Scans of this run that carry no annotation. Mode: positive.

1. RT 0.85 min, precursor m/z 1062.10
x = [60.08, 138.05, 140.03, 140.07, 141.05, 141.09, 143.07, 564.16, 588.95, 598.46, 627.96, 659.47, 675.79, 752.98, 771.72, 814.06, 824.62, 843.66, 853.78, 859.34, 882.02, 883.54, 921.98, 943.99, 945.00, 946.04, 946.97, 1054.61];
relInt = [291, 284, 264, 264, 270, 389, 999, 215, 118, 160, 236, 208, 194, 104, 97, 236, 305, 270, 229, 160, 201, 375, 160, 278, 340, 187, 208, 229];

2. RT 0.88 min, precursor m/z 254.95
x = [87.35, 91.69, 102.05, 131.00, 131.97, 134.94, 138.96, 155.91, 161.02, 162.94, 165.90, 178.95, 180.92, 181.92, 198.93, 200.92, 208.61, 210.93, 216.94, 216.98, 218.93, 223.08, 234.95, 235.94, 236.94, 252.23, 252.96, 253.02];
relInt = [229, 207, 295, 257, 333, 268, 459, 273, 240, 279, 246, 218, 268, 246, 524, 207, 207, 246, 999, 300, 491, 224, 639, 213, 273, 240, 475, 388];

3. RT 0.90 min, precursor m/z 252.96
x = [48.15, 51.26, 59.56, 72.23, 90.74, 102.01, 116.93, 126.65, 132.31, 157.02, 158.93, 161.01, 162.19, 164.96, 165.90, 170.96, 180.92, 193.95, 198.92, 199.92, 200.93, 212.92, 216.93, 217.95, 234.95, 234.99, 236.79, 236.95];
relInt = [216, 248, 192, 216, 168, 168, 224, 232, 212, 184, 192, 168, 180, 176, 184, 192, 196, 180, 775, 188, 220, 216, 431, 228, 999, 208, 224, 168];

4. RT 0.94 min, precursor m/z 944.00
x = [365.87, 584.73, 586.71, 586.74, 606.70, 696.76, 699.80, 768.68, 772.60, 811.40, 819.83, 820.11, 834.69, 853.60, 881.92, 902.05, 924.76, 944.00];
relInt = [390, 180, 258, 156, 125, 156, 250, 328, 117, 219, 55, 117, 281, 180, 289, 258, 320, 999];

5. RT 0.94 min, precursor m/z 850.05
x = [55.16, 121.71, 127.99, 139.86, 161.02, 230.94, 328.97, 411.59, 439.99, 442.99, 451.97, 469.96, 492.93, 548.94, 584.97, 619.94, 644.00, 655.98, 656.64, 675.97, 676.07, 731.99, 772.79, 807.78, 808.00, 808.14, 808.98, 809.02];
relInt = [96, 192, 116, 166, 130, 96, 130, 96, 96, 133, 96, 110, 104, 130, 133, 102, 116, 121, 110, 229, 121, 138, 96, 99, 999, 104, 110, 158];

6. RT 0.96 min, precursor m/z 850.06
x = [256.96, 267.99, 306.92, 329.97, 359.98, 368.98, 371.97, 389.00, 389.94, 402.88, 449.97, 451.95, 461.01, 485.95, 486.15, 502.01, 523.93, 525.68, 570.95, 655.97, 675.99, 705.27, 742.24, 766.06, 808.00, 808.99, 809.02, 810.00];
relInt = [112, 112, 196, 126, 122, 203, 119, 133, 119, 119, 154, 154, 119, 147, 140, 164, 143, 143, 129, 157, 161, 115, 140, 168, 999, 311, 140, 115];

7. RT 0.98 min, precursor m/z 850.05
x = [95.01, 155.98, 161.03, 180.00, 234.97, 236.96, 267.96, 348.98, 349.96, 359.94, 419.99, 449.93, 523.96, 565.02, 584.01, 584.04, 585.00, 618.71, 643.77, 656.00, 675.99, 676.08, 693.99, 728.03, 808.00, 809.02, 809.07, 810.04];
relInt = [170, 158, 170, 190, 154, 150, 170, 150, 174, 150, 154, 150, 217, 166, 194, 158, 178, 197, 174, 170, 320, 213, 154, 170, 999, 426, 201, 142];

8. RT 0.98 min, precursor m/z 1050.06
x = [73.90, 80.73, 87.08, 105.41, 106.91, 112.50, 124.50, 129.05, 129.22, 130.05, 130.16, 133.04, 135.00, 153.28, 167.06, 555.54, 675.62, 771.00, 793.65, 843.96, 901.97, 921.97, 940.63, 943.99, 944.00, 945.00, 1006.05, 1006.95];
relInt = [138, 145, 102, 135, 158, 161, 174, 999, 105, 171, 102, 155, 135, 161, 82, 108, 99, 102, 145, 82, 105, 102, 131, 118, 99, 108, 141, 99];

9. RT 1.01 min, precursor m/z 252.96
x = [48.66, 48.96, 54.50, 75.57, 87.29, 120.25, 130.02, 131.02, 138.96, 139.49, 145.96, 150.77, 152.95, 160.95, 168.92, 180.92, 190.48, 198.72, 198.93, 199.94, 200.92, 216.94, 218.94, 226.92, 234.95, 235.95, 236.95, 252.95];
relInt = [201, 193, 226, 210, 214, 274, 169, 169, 222, 177, 230, 262, 193, 201, 270, 185, 238, 169, 942, 169, 290, 540, 314, 197, 999, 238, 572, 298];

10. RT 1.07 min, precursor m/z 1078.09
x = [45.84, 154.07, 154.09, 155.07, 157.05, 157.09, 158.09, 631.71, 679.93, 680.81, 681.68, 698.53, 737.78, 769.96, 833.60, 944.00, 944.08, 944.98, 967.84, 971.60, 981.29, 986.48, 995.95, 1011.98, 1028.23, 1032.97, 1062.59, 1076.05];
relInt = [197, 143, 151, 164, 180, 999, 231, 155, 180, 147, 92, 197, 134, 55, 235, 395, 67, 38, 113, 97, 80, 42, 46, 126, 113, 67, 197, 155];

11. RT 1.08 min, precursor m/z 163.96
x = [70.29, 88.95, 97.97, 98.97, 105.03, 106.07, 106.96, 109.06, 110.98, 115.97, 116.93, 119.88, 124.97, 132.91, 133.02, 133.98, 134.94, 136.95, 138.95, 142.99, 146.02, 152.95, 155.46];
relInt = [170, 193, 235, 216, 166, 189, 134, 253, 175, 207, 184, 239, 272, 203, 207, 999, 230, 295, 253, 285, 166, 189, 258];

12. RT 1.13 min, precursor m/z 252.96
x = [45.69, 63.18, 78.53, 93.28, 96.53, 120.95, 131.94, 153.14, 153.34, 156.44, 170.96, 185.95, 189.01, 194.91, 198.93, 208.92, 211.10, 216.94, 217.94, 217.97, 218.93, 220.90, 232.96, 234.95, 235.95, 236.95, 252.88, 252.96];
relInt = [193, 182, 166, 204, 182, 344, 151, 170, 174, 182, 151, 193, 159, 170, 999, 182, 185, 454, 163, 170, 344, 185, 182, 768, 462, 284, 201, 182];

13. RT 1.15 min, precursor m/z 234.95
x = [81.58, 93.54, 100.85, 104.96, 115.97, 121.08, 132.90, 134.80, 138.96, 145.89, 150.91, 156.97, 157.97, 161.01, 170.92, 170.96, 180.92, 183.03, 183.91, 186.94, 191.94, 191.97, 196.96, 200.93, 216.93, 221.94, 226.91, 234.95];
relInt = [238, 286, 211, 238, 259, 275, 216, 313, 297, 216, 265, 270, 275, 286, 270, 238, 999, 232, 227, 275, 281, 238, 254, 281, 583, 330, 270, 486];

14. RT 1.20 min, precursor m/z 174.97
x = [48.87, 77.26, 90.48, 97.96, 106.88, 108.58, 112.99, 115.05, 115.98, 116.93, 116.95, 117.97, 120.95, 121.99, 122.94, 122.95, 134.94, 138.95, 139.02, 139.95, 140.32, 140.95, 144.94, 150.97, 152.95, 156.96, 170.97, 174.97];
relInt = [280, 273, 395, 331, 288, 237, 316, 359, 273, 374, 295, 439, 288, 266, 295, 367, 453, 582, 295, 259, 244, 374, 251, 273, 309, 949, 302, 999];

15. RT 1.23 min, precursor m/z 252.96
x = [48.75, 115.86, 119.61, 120.10, 126.97, 134.94, 138.97, 147.29, 158.97, 161.73, 164.46, 164.98, 175.91, 177.92, 180.92, 195.66, 196.00, 196.92, 198.92, 199.92, 203.07, 216.94, 217.96, 218.94, 232.85, 234.95, 236.94, 252.95];
relInt = [150, 144, 156, 165, 153, 153, 169, 144, 181, 187, 150, 159, 150, 144, 310, 144, 159, 147, 322, 144, 159, 420, 144, 251, 150, 999, 230, 306];

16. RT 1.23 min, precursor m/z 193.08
x = [60.86, 88.03, 93.35, 100.99, 116.93, 132.06, 134.94, 135.04, 138.96, 140.16, 150.58, 152.95, 154.06, 156.96, 156.99, 163.04, 170.97, 186.93];
relInt = [263, 377, 44, 272, 430, 447, 999, 280, 342, 149, 131, 430, 561, 342, 368, 324, 333, 491];

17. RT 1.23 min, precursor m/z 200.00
x = [51.55, 56.96, 59.51, 74.05, 81.13, 84.96, 97.45, 107.00, 116.94, 118.94, 119.85, 120.95, 122.95, 129.98, 134.94, 138.95, 139.95, 140.94, 140.96, 143.43, 148.95, 150.97, 156.96, 158.97, 174.97, 175.97, 176.90, 177.10];
relInt = [315, 315, 256, 250, 327, 327, 327, 244, 256, 333, 327, 256, 345, 238, 250, 999, 523, 291, 238, 333, 238, 303, 440, 505, 488, 244, 256, 291];

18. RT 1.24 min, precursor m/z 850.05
x = [130.46, 139.05, 183.95, 207.00, 247.01, 254.98, 328.02, 339.95, 359.95, 402.85, 411.97, 430.60, 471.97, 511.88, 523.96, 563.94, 581.98, 583.97, 626.77, 696.01, 696.98, 807.74, 808.00, 808.13, 809.01, 809.08, 810.02, 845.97];
relInt = [125, 147, 190, 182, 264, 268, 164, 151, 199, 151, 138, 169, 182, 160, 164, 138, 199, 156, 138, 229, 156, 164, 999, 216, 285, 164, 151, 173];

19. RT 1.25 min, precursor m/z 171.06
x = [49.52, 92.90, 94.94, 103.03, 104.52, 106.97, 107.96, 115.97, 116.93, 117.94, 123.75, 124.98, 127.69, 134.94, 152.95];
relInt = [290, 268, 223, 368, 346, 324, 273, 458, 999, 246, 112, 240, 45, 508, 151];

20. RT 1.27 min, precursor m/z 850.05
x = [48.00, 63.59, 146.79, 210.96, 297.93, 320.92, 328.97, 339.94, 386.70, 452.95, 460.99, 505.91, 523.98, 543.96, 563.97, 584.95, 636.00, 655.98, 693.98, 695.98, 700.25, 714.08, 808.00, 808.98, 809.02, 809.06, 816.08, 845.95];
relInt = [191, 253, 142, 231, 160, 173, 160, 151, 164, 218, 182, 182, 213, 169, 169, 195, 164, 151, 160, 169, 160, 200, 999, 293, 333, 164, 195, 164];

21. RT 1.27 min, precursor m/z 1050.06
x = [121.78, 124.28, 129.05, 135.07, 217.12, 742.66, 821.77, 822.61, 858.54, 863.78, 944.00, 944.02, 961.75, 1005.93];
relInt = [297, 143, 999, 51, 148, 228, 223, 205, 188, 137, 183, 131, 108, 108];

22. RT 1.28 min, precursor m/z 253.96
x = [49.58, 104.87, 106.97, 120.96, 122.44, 143.03, 150.96, 153.91, 177.96, 180.92, 183.91, 195.41, 197.99, 198.40, 198.93, 200.91, 208.93, 212.92, 216.89, 216.93, 228.91, 230.94, 234.95, 235.93, 235.95, 237.95, 248.94, 253.96];
relInt = [157, 153, 170, 181, 181, 177, 188, 153, 153, 191, 150, 153, 174, 191, 999, 327, 153, 160, 147, 150, 140, 164, 436, 150, 249, 174, 150, 140];

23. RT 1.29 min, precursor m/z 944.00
x = [84.46, 99.29, 240.29, 243.09, 255.97, 333.98, 424.48, 433.94, 448.01, 483.30, 495.94, 584.79, 588.28, 640.66, 641.75, 650.34, 657.96, 667.82, 669.73, 684.80, 685.35, 763.97, 787.04, 790.98, 841.61, 846.52, 902.01, 943.99];
relInt = [161, 264, 218, 390, 155, 293, 207, 230, 190, 281, 207, 218, 155, 327, 166, 178, 166, 161, 212, 212, 161, 321, 184, 218, 166, 149, 212, 999];

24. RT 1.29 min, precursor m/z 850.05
x = [76.44, 92.03, 95.71, 102.00, 155.98, 164.03, 175.98, 194.00, 376.15, 394.27, 442.84, 543.96, 563.97, 574.15, 607.97, 657.73, 667.37, 669.28, 675.72, 676.00, 687.73, 708.69, 739.70, 808.00, 808.99, 810.01, 810.23, 811.04];
relInt = [177, 181, 192, 161, 146, 184, 196, 138, 142, 184, 142, 154, 169, 142, 184, 158, 169, 184, 192, 165, 173, 142, 165, 999, 234, 165, 146, 150];

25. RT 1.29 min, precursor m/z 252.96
x = [68.09, 123.34, 126.15, 139.02, 158.06, 170.96, 176.42, 178.89, 179.45, 180.92, 182.98, 194.90, 198.93, 198.96, 199.94, 200.92, 201.93, 203.94, 209.94, 216.93, 218.94, 232.96, 234.80, 234.95, 236.95, 241.93, 248.93, 252.95];
relInt = [305, 272, 230, 240, 240, 235, 256, 262, 235, 684, 235, 240, 679, 235, 299, 417, 326, 251, 272, 769, 326, 262, 246, 999, 390, 235, 272, 711];

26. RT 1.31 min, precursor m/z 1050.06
x = [92.40, 123.33, 126.20, 129.05, 130.05, 130.10, 130.14, 175.06, 412.00, 452.85, 484.81, 578.76, 694.00, 770.62, 799.65, 841.10, 851.36, 853.75, 867.59, 874.03, 891.32, 922.00, 922.98, 928.65, 943.99, 947.67, 1005.97, 1023.96];
relInt = [131, 148, 71, 999, 138, 135, 44, 121, 138, 101, 178, 61, 44, 54, 77, 111, 91, 121, 121, 114, 185, 124, 67, 77, 101, 101, 98, 128];

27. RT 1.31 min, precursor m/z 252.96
x = [71.66, 100.56, 109.10, 115.76, 116.93, 134.94, 136.03, 139.39, 140.97, 151.01, 152.95, 154.70, 180.94, 195.00, 198.93, 199.93, 210.66, 216.93, 217.94, 221.93, 221.96, 230.12, 231.43, 234.95, 234.98, 235.93, 252.95, 253.11];
relInt = [191, 218, 191, 222, 204, 195, 213, 209, 204, 204, 275, 218, 195, 240, 986, 431, 262, 919, 200, 218, 280, 204, 240, 999, 266, 231, 391, 195];

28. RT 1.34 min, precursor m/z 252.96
x = [51.28, 67.13, 119.04, 122.88, 138.04, 156.97, 157.96, 160.97, 168.92, 177.01, 180.91, 182.73, 182.91, 185.93, 194.37, 198.93, 198.96, 199.38, 199.92, 200.93, 208.93, 216.94, 220.15, 230.92, 234.95, 235.95, 236.95, 252.95];
relInt = [225, 195, 195, 199, 221, 389, 195, 195, 186, 195, 345, 221, 261, 217, 195, 752, 217, 239, 212, 349, 248, 999, 190, 199, 858, 349, 521, 212];

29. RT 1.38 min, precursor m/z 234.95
x = [74.14, 77.88, 116.38, 121.93, 121.96, 138.97, 142.62, 146.92, 152.95, 156.42, 156.96, 161.95, 165.01, 168.92, 168.98, 171.99, 175.64, 180.92, 186.94, 190.92, 198.94, 198.96, 200.93, 209.93, 216.94, 218.95, 233.14, 234.95];
relInt = [400, 260, 253, 326, 260, 366, 293, 300, 246, 300, 366, 373, 440, 240, 286, 266, 413, 573, 360, 333, 999, 380, 273, 273, 606, 280, 246, 626];

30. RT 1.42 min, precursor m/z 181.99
x = [50.72, 77.56, 84.96, 97.96, 97.99, 102.92, 106.83, 113.96, 113.98, 115.97, 116.94, 124.97, 130.04, 133.98, 134.94, 136.95, 138.95, 141.00, 148.99, 153.11, 156.93, 156.96, 156.97, 163.95, 165.56, 170.96, 172.96, 174.01];
relInt = [417, 615, 406, 571, 373, 351, 483, 483, 494, 790, 428, 505, 538, 999, 549, 670, 483, 450, 494, 461, 428, 505, 746, 560, 505, 439, 439, 538];

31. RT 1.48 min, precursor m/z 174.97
x = [53.86, 97.96, 101.43, 103.34, 104.94, 106.97, 112.96, 116.93, 120.93, 120.95, 122.95, 124.97, 129.03, 131.93, 132.97, 134.48, 134.94, 134.99, 138.95, 139.95, 151.03, 154.96, 156.96, 157.96, 158.97, 172.96, 174.97, 175.00];
relInt = [194, 185, 220, 267, 146, 228, 168, 233, 194, 177, 233, 237, 172, 159, 168, 202, 413, 159, 999, 207, 155, 202, 560, 190, 190, 220, 517, 211];

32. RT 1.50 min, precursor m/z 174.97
x = [49.52, 52.89, 56.20, 72.65, 110.06, 110.90, 110.97, 112.51, 116.96, 117.48, 120.95, 121.94, 122.95, 125.95, 128.98, 131.01, 131.97, 138.95, 139.96, 140.96, 142.99, 149.94, 156.96, 157.97, 158.97, 164.98, 170.96, 174.97];
relInt = [248, 388, 255, 401, 305, 325, 248, 293, 325, 318, 305, 312, 566, 286, 261, 331, 350, 535, 318, 395, 414, 337, 903, 331, 305, 255, 344, 999];

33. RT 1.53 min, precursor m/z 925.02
x = [229.92, 247.93, 342.91, 451.97, 453.94, 565.95, 677.97, 678.98, 789.99, 790.99, 922.01, 923.02];
relInt = [37, 60, 34, 31, 58, 85, 63, 32, 158, 37, 999, 246];

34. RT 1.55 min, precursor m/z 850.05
x = [106.08, 170.00, 175.99, 235.97, 320.91, 391.91, 411.94, 429.94, 431.94, 449.94, 464.96, 516.84, 543.95, 551.36, 563.97, 564.96, 593.24, 635.99, 702.90, 759.97, 805.99, 808.00, 808.08, 808.18, 809.01, 809.05, 810.91, 814.06];
relInt = [217, 134, 158, 183, 193, 138, 134, 131, 251, 141, 148, 200, 231, 152, 138, 234, 169, 134, 152, 155, 145, 999, 196, 141, 272, 138, 141, 131];

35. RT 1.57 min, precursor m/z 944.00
x = [215.03, 232.06, 348.49, 362.39, 395.47, 451.99, 479.28, 498.99, 565.94, 614.72, 621.97, 677.71, 705.33, 710.66, 712.14, 719.63, 723.44, 736.69, 758.03, 768.67, 773.95, 780.76, 790.01, 792.48, 808.04, 857.99, 863.98, 943.99];
relInt = [71, 160, 180, 147, 185, 201, 109, 76, 147, 80, 201, 97, 160, 180, 168, 59, 59, 55, 80, 151, 101, 126, 92, 151, 130, 122, 113, 999];

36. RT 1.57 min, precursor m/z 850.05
x = [236.97, 246.99, 248.90, 320.92, 349.96, 386.95, 400.06, 431.95, 440.01, 451.96, 506.80, 516.78, 523.94, 528.87, 543.94, 544.04, 552.00, 563.97, 652.24, 655.99, 663.24, 675.97, 680.44, 726.74, 750.83, 807.68, 808.00, 809.00];
relInt = [107, 124, 136, 147, 87, 95, 193, 110, 115, 90, 121, 101, 150, 92, 90, 141, 92, 101, 162, 101, 121, 300, 101, 124, 95, 98, 999, 338];

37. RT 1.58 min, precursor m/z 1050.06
x = [55.78, 59.17, 75.47, 94.28, 97.01, 115.21, 125.84, 127.83, 128.99, 129.05, 130.06, 132.10, 133.04, 416.90, 550.31, 583.01, 651.90, 652.17, 679.69, 753.12, 881.99, 922.02, 943.95, 944.17, 1005.97, 1006.95, 1023.73, 1026.07];
relInt = [220, 316, 237, 113, 124, 254, 277, 79, 164, 999, 260, 107, 203, 119, 119, 305, 192, 198, 198, 203, 158, 169, 158, 152, 203, 243, 181, 102];

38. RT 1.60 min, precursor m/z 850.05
x = [105.61, 175.98, 205.72, 227.00, 236.95, 290.94, 319.94, 321.93, 328.96, 340.92, 431.94, 432.01, 451.97, 460.99, 472.02, 506.28, 543.99, 544.00, 563.98, 631.77, 637.20, 655.97, 675.97, 696.01, 731.42, 808.00, 808.99, 829.25];
relInt = [142, 94, 83, 96, 94, 103, 96, 80, 115, 122, 83, 87, 96, 83, 96, 94, 85, 117, 278, 103, 110, 87, 296, 129, 78, 999, 131, 85];

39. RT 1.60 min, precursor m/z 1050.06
x = [77.19, 129.05, 130.05, 131.73, 279.21, 542.71, 548.44, 723.07, 747.66, 806.22, 815.97, 846.70, 873.72, 882.01, 905.67, 943.84, 944.00, 945.01, 1005.91, 1006.00, 1024.99, 1026.95, 1044.52];
relInt = [284, 999, 132, 147, 188, 167, 41, 132, 137, 147, 223, 152, 213, 193, 117, 228, 107, 127, 188, 112, 137, 147, 157];

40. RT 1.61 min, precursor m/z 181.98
x = [55.93, 61.77, 75.94, 87.36, 88.95, 92.52, 97.97, 104.96, 106.96, 107.47, 116.93, 120.95, 121.00, 124.97, 125.47, 127.00, 133.98, 134.00, 134.94, 140.05, 141.69, 142.99, 143.49, 151.00, 156.96, 159.08, 163.03, 172.97];
relInt = [467, 440, 284, 321, 504, 358, 302, 467, 321, 632, 321, 358, 422, 999, 440, 385, 806, 449, 687, 403, 284, 412, 522, 412, 394, 367, 486, 394];

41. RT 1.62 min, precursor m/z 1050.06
x = [64.70, 66.20, 66.70, 123.74, 129.05, 130.05, 130.17, 132.10, 199.09, 409.71, 515.84, 545.79, 546.85, 746.66, 790.97, 806.58, 819.16, 832.57, 832.61, 835.62, 840.22, 898.06, 900.61, 933.07, 944.00, 946.01, 1005.97, 1006.98];
relInt = [48, 119, 86, 81, 999, 107, 119, 124, 72, 64, 105, 112, 91, 122, 76, 74, 67, 55, 45, 107, 88, 79, 102, 83, 48, 95, 69, 72];

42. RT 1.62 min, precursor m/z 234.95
x = [50.45, 58.94, 64.37, 72.52, 114.97, 115.98, 126.38, 127.97, 141.02, 150.91, 152.94, 156.97, 157.02, 168.92, 169.84, 170.06, 180.92, 184.89, 185.91, 187.06, 198.93, 199.94, 208.92, 211.06, 215.96, 216.95, 230.93, 234.95];
relInt = [183, 141, 160, 263, 155, 145, 235, 216, 249, 155, 197, 267, 230, 216, 160, 169, 310, 211, 239, 150, 225, 211, 258, 169, 235, 549, 206, 999];

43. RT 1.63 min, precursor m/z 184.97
x = [63.73, 68.30, 88.95, 97.06, 98.96, 99.46, 104.96, 106.96, 111.97, 115.97, 115.98, 116.47, 120.95, 124.98, 132.91, 133.98, 134.48, 134.95, 135.98, 136.94, 138.96, 142.98, 156.72, 163.96, 169.02, 172.97, 176.91, 177.89];
relInt = [167, 160, 153, 181, 320, 160, 181, 516, 181, 146, 220, 178, 149, 999, 149, 302, 203, 228, 217, 160, 153, 220, 167, 156, 181, 228, 160, 160];

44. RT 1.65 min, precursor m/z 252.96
x = [67.29, 88.92, 90.39, 95.76, 113.06, 136.94, 140.05, 141.00, 165.92, 167.91, 168.93, 174.96, 181.91, 181.93, 183.91, 198.47, 198.93, 199.92, 203.98, 208.93, 211.91, 212.91, 216.94, 230.93, 234.95, 235.95, 236.94, 252.95];
relInt = [117, 112, 114, 165, 132, 112, 117, 114, 162, 127, 134, 155, 114, 124, 152, 147, 999, 172, 132, 145, 177, 145, 497, 124, 555, 213, 221, 238];

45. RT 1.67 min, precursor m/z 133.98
x = [68.07, 88.95, 97.00, 106.96, 107.78, 116.92, 116.99, 120.94];
relInt = [336, 550, 500, 999, 387, 347, 122, 601];

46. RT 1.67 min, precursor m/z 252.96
x = [63.15, 73.02, 77.20, 84.27, 110.79, 115.05, 119.04, 139.35, 152.95, 155.13, 155.92, 173.41, 177.41, 180.92, 186.93, 190.90, 195.90, 198.93, 200.93, 204.94, 209.92, 215.60, 216.94, 226.96, 234.95, 236.94, 251.14, 252.97];
relInt = [133, 144, 139, 130, 141, 161, 150, 173, 139, 144, 173, 150, 184, 221, 147, 136, 127, 622, 153, 144, 130, 147, 368, 133, 999, 133, 127, 224];

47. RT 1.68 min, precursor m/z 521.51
x = [146.95, 216.95, 273.48, 289.41, 312.47, 313.91, 320.49, 325.32, 329.48, 339.49, 354.84, 363.81, 365.73, 368.46, 371.85, 372.87, 385.06, 388.82, 395.84, 402.87, 418.92, 419.79, 423.96, 428.87, 433.93, 433.97, 478.77, 484.80];
relInt = [320, 390, 659, 340, 450, 450, 420, 559, 999, 420, 420, 409, 509, 420, 420, 320, 390, 370, 490, 409, 310, 539, 519, 380, 330, 370, 420, 340];

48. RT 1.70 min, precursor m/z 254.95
x = [63.21, 96.08, 100.74, 133.14, 164.57, 165.89, 167.45, 176.98, 185.92, 198.92, 200.92, 208.93, 209.92, 216.94, 217.92, 218.94, 227.47, 230.91, 230.94, 232.96, 234.51, 234.95, 235.95, 236.94, 236.99, 237.97, 238.93, 252.95];
relInt = [407, 365, 310, 282, 420, 276, 338, 413, 303, 572, 324, 613, 317, 999, 282, 282, 372, 331, 393, 331, 351, 861, 682, 393, 386, 593, 303, 344];

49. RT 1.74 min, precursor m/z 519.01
x = [60.18, 114.17, 186.03, 211.94, 260.31, 265.46, 298.85, 312.46, 330.47, 344.81, 348.47, 348.50, 354.96, 356.85, 368.88, 371.80, 381.86, 386.33, 392.92, 392.98, 393.93, 403.34, 406.85, 424.86, 425.83, 428.85, 447.82, 463.02];
relInt = [707, 630, 938, 799, 692, 707, 584, 661, 860, 584, 645, 584, 584, 738, 630, 584, 676, 891, 799, 768, 753, 876, 615, 999, 707, 599, 645, 891];

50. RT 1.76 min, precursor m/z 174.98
x = [45.46, 73.42, 79.23, 97.96, 106.96, 107.27, 118.96, 119.26, 120.94, 120.95, 120.96, 124.98, 129.63, 133.97, 134.94, 134.97, 136.70, 138.40, 138.95, 139.85, 139.95, 140.96, 142.98, 148.95, 156.96, 157.96, 158.97, 174.97];
relInt = [222, 244, 261, 289, 211, 205, 205, 294, 250, 216, 322, 178, 255, 305, 239, 339, 361, 233, 250, 211, 216, 405, 300, 178, 999, 244, 261, 821];

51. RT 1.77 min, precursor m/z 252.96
x = [47.54, 80.18, 94.29, 115.97, 121.58, 122.06, 134.55, 135.06, 139.34, 158.92, 168.98, 169.92, 173.09, 175.00, 180.92, 193.91, 193.94, 198.93, 199.93, 208.95, 210.46, 212.66, 216.93, 217.94, 217.95, 232.93, 234.95, 235.95];
relInt = [214, 272, 209, 282, 298, 214, 272, 209, 256, 209, 230, 225, 209, 220, 664, 220, 251, 999, 272, 256, 303, 209, 816, 408, 241, 214, 858, 403];

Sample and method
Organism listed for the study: Actinomyces
MS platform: maXis
Study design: Fractions of extracts from 39 marine-derived actinomycete bacterial strains were analysed by LC-MS for natural product discovery. Solvent blanks are interspersed between samples. No experimental comparison is designed.
Dataset: ICBG Stuffs Upload
